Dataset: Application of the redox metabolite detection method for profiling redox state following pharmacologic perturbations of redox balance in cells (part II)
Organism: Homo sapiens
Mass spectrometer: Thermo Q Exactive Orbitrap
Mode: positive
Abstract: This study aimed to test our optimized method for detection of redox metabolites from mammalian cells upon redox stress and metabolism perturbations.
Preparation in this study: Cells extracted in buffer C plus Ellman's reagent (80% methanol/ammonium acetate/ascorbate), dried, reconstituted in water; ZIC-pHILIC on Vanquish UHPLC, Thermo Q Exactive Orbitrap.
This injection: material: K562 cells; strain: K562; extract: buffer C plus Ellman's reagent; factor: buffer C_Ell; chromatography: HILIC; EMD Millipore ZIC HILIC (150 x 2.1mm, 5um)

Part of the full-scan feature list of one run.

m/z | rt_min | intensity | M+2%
582.707 | 20.14 | 4.9e4 | -
290.799 | 20.14 | 4.9e4 | -
460.744 | 20.18 | 6.8e4 | -
282.839 | 20.21 | 4.6e5 | -
284.837 | 20.21 | 9.9e4 | -
404.777 | 20.21 | 9.7e4 | -
316.814 | 20.21 | 6.3e4 | -
234.833 | 20.21 | 6.1e4 | -
320.836 | 20.21 | 5.4e4 | -
112.112 | 20.25 | 1.8e5 | -
322.831 | 20.25 | 1.6e5 | -
466.777 | 20.25 | 5.3e4 | -
526.715 | 20.25 | 5.0e4 | -
200.894 | 20.29 | 2.2e5 | -
196.878 | 20.29 | 8.2e4 | -
238.891 | 20.29 | 7.4e4 | -
444.770 | 20.29 | 6.4e4 | -
356.806 | 20.29 | 5.5e4 | -
212.912 | 20.29 | 5.4e4 | -
360.829 | 20.29 | 5.1e4 | -
266.865 | 20.32 | 2.6e5 | -
306.858 | 20.32 | 1.2e5 | -
234.869 | 20.32 | 1.0e5 | -
388.803 | 20.32 | 8.3e4 | -
218.859 | 20.32 | 5.8e4 | -
709.933 | 20.32 | 5.7e4 | -
304.862 | 20.32 | 5.6e4 | -
274.826 | 20.32 | 5.4e4 | -
366.821 | 20.32 | 5.4e4 | -
300.841 | 20.36 | 8.1e4 | -
268.863 | 20.36 | 5.4e4 | -
146.925 | 20.40 | 8.5e4 | -
178.903 | 20.43 | 8.4e4 | -
372.829 | 20.43 | 5.4e4 | -
184.920 | 20.47 | 1.2e5 | -
250.891 | 20.51 | 1.7e5 | -
222.917 | 20.51 | 6.2e4 | -
